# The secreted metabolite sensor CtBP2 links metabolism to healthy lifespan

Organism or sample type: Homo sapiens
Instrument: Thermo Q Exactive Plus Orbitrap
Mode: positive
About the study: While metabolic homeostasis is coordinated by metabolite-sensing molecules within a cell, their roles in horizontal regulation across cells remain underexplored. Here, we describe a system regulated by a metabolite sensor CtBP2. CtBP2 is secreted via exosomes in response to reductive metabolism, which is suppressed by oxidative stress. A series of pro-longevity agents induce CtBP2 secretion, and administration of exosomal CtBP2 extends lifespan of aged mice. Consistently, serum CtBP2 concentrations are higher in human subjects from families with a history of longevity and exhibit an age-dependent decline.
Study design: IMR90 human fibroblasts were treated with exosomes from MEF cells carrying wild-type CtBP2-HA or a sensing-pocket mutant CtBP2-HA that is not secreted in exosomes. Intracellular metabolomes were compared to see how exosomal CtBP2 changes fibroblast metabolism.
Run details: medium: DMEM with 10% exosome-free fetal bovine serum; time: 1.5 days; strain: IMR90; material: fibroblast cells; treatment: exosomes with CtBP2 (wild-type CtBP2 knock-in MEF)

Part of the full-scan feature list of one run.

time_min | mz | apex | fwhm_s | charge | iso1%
8.00 | 753.123 | 7.6e4 | 3 | 1 | 21
8.00 | 306.191 | 3.0e4 | 3 | - | -
8.00 | 365.242 | 1.3e4 | 2 | - | -
8.01 | 61.028 | 1.0e5 | 2 | - | -
8.01 | 147.022 | 1.2e4 | 3 | - | -
8.02 | 223.074 | 5.7e4 | 5 | - | -
8.02 | 232.129 | 3.1e4 | 4 | - | -
8.02 | 266.196 | 1.5e4 | 3 | - | -
8.02 | 242.561 | 1.3e4 | 2 | - | -
8.03 | 300.216 | 4.1e4 | 3 | 1 | 20
8.03 | 221.113 | 3.8e4 | 4 | - | -
8.03 | 659.984 | 2.8e4 | 3 | - | -
8.03 | 74.060 | 2.3e4 | 13 | - | -
8.03 | 69.113 | 1.4e4 | 6 | - | -
8.04 | 234.108 | 5.8e4 | 3 | - | -
8.04 | 168.979 | 1.9e4 | 2 | - | -
8.04 | 234.027 | 1.5e4 | 7 | - | -
8.04 | 215.127 | 1.4e4 | 3 | - | -
8.05 | 260.124 | 5.2e4 | 3 | - | -
8.05 | 262.118 | 1.3e4 | 3 | - | -
8.05 | 286.139 | 1.1e5 | 3 | 1 | 14
8.06 | 228.097 | 5.7e4 | 3 | - | -
8.06 | 128.741 | 4.6e4 | 3 | - | -
8.06 | 246.144 | 3.8e4 | 4 | - | -
8.06 | 261.180 | 1.6e4 | 2 | - | -
8.06 | 417.234 | 1.5e4 | 2 | - | -
8.06 | 103.075 | 1.4e4 | 6 | - | -
8.07 | 231.097 | 9.2e4 | 3 | - | -
8.07 | 239.102 | 3.1e4 | 3 | - | -
8.07 | 87.093 | 1.9e4 | 4 | - | -
8.07 | 250.103 | 1.6e4 | 3 | - | -
8.07 | 129.327 | 1.6e4 | 3 | - | -
8.07 | 102.128 | 1.4e4 | 3 | - | -
8.07 | 129.168 | 1.3e4 | 3 | - | -
8.08 | 170.057 | 1.2e5 | 3 | - | -
8.08 | 301.152 | 4.1e4 | 2 | - | -
8.08 | 154.084 | 3.7e4 | 5 | - | -
8.08 | 320.206 | 2.9e4 | 6 | - | -
8.08 | 75.031 | 2.7e4 | 3 | - | -
8.08 | 132.395 | 2.6e4 | 4 | - | -
8.08 | 131.810 | 2.5e4 | 3 | - | -
8.08 | 248.087 | 2.5e4 | 3 | - | -
8.08 | 264.193 | 2.2e4 | 3 | - | -
8.09 | 285.178 | 8.1e4 | 3 | 1 | 8
8.09 | 135.594 | 7.5e4 | 3 | - | -
8.09 | 128.742 | 7.3e4 | 3 | - | -
8.09 | 346.221 | 2.0e4 | 6 | - | -
8.09 | 73.028 | 1.9e4 | 3 | - | -
8.09 | 448.209 | 1.9e4 | 3 | - | -
8.09 | 134.117 | 1.6e4 | 4 | - | -
8.10 | 247.140 | 7.0e4 | 4 | - | -
8.10 | 753.121 | 3.8e4 | 4 | 1 | 19
8.10 | 336.237 | 3.6e4 | 5 | 1 | 25
8.10 | 332.206 | 1.9e4 | 5 | - | -
8.11 | 73.065 | 4.9e4 | 174 | - | -
8.11 | 242.562 | 2.0e4 | 5 | - | -
8.11 | 418.315 | 1.4e4 | 3 | - | -
8.11 | 301.084 | 1.4e4 | 4 | - | -
8.11 | 522.378 | 1.3e4 | 5 | 1 | 33
8.11 | 263.146 | 8.6e4 | 4 | - | -
8.11 | 667.086 | 2.2e4 | 4 | - | -
8.11 | 290.196 | 2.2e4 | 11 | - | -
8.11 | 223.074 | 2.0e4 | 10 | - | -
8.11 | 292.175 | 1.4e4 | 2 | - | -
8.12 | 248.124 | 3.8e4 | 4 | - | -
8.12 | 106.050 | 3.3e4 | 6 | - | -
8.12 | 249.155 | 2.5e4 | 6 | 1 | 13
8.12 | 163.071 | 2.3e4 | 3 | - | -
8.13 | 217.082 | 3.6e4 | 3 | - | -
8.14 | 290.232 | 3.3e4 | 4 | - | -
8.14 | 276.118 | 2.6e4 | 3 | - | -
8.14 | 469.177 | 2.0e4 | 3 | - | -
8.14 | 133.073 | 1.7e4 | 11 | - | -
8.14 | 101.060 | 1.3e4 | 9 | - | -
8.15 | 261.119 | 4.5e4 | 4 | 1 | 10
8.15 | 69.113 | 2.1e4 | 6 | - | -
8.15 | 181.073 | 1.8e4 | 4 | - | -
8.16 | 253.118 | 7.4e4 | 4 | 1 | 15
8.16 | 167.013 | 3.4e4 | 8 | 1 | 5
8.16 | 205.143 | 1.8e4 | 9 | - | -
8.16 | 361.138 | 1.4e4 | 3 | 1 | 18
8.16 | 137.029 | 1.3e4 | 9 | 1 | 18
8.17 | 87.080 | 3.7e4 | 3 | 1 | 6
8.17 | 141.091 | 1.5e4 | 5 | - | -
8.17 | 111.011 | 1.3e4 | 9 | - | -
8.18 | 419.275 | 4.1e4 | 4 | 1 | 25
8.18 | 249.126 | 4.1e4 | 3 | 1 | 11
8.18 | 245.149 | 2.8e4 | 10 | - | -
8.18 | 249.569 | 2.6e4 | 4 | 2 | 15
8.18 | 433.265 | 1.9e4 | 3 | 1 | 19
8.18 | 274.176 | 1.8e4 | 4 | 1 | 14
8.19 | 201.112 | 1.3e4 | 15 | - | -
8.20 | 659.984 | 4.0e4 | 4 | 1 | 14
8.20 | 181.987 | 2.5e4 | 10 | - | -
8.20 | 77.023 | 1.5e4 | 10 | - | -
8.21 | 69.113 | 3.3e4 | 4 | - | -
8.21 | 307.149 | 2.7e4 | 3 | 1 | 17
8.21 | 215.127 | 1.6e4 | 9 | 1 | 16
8.21 | 222.170 | 1.2e4 | 8 | - | -
8.22 | 249.063 | 1.1e5 | 3 | 1 | 8
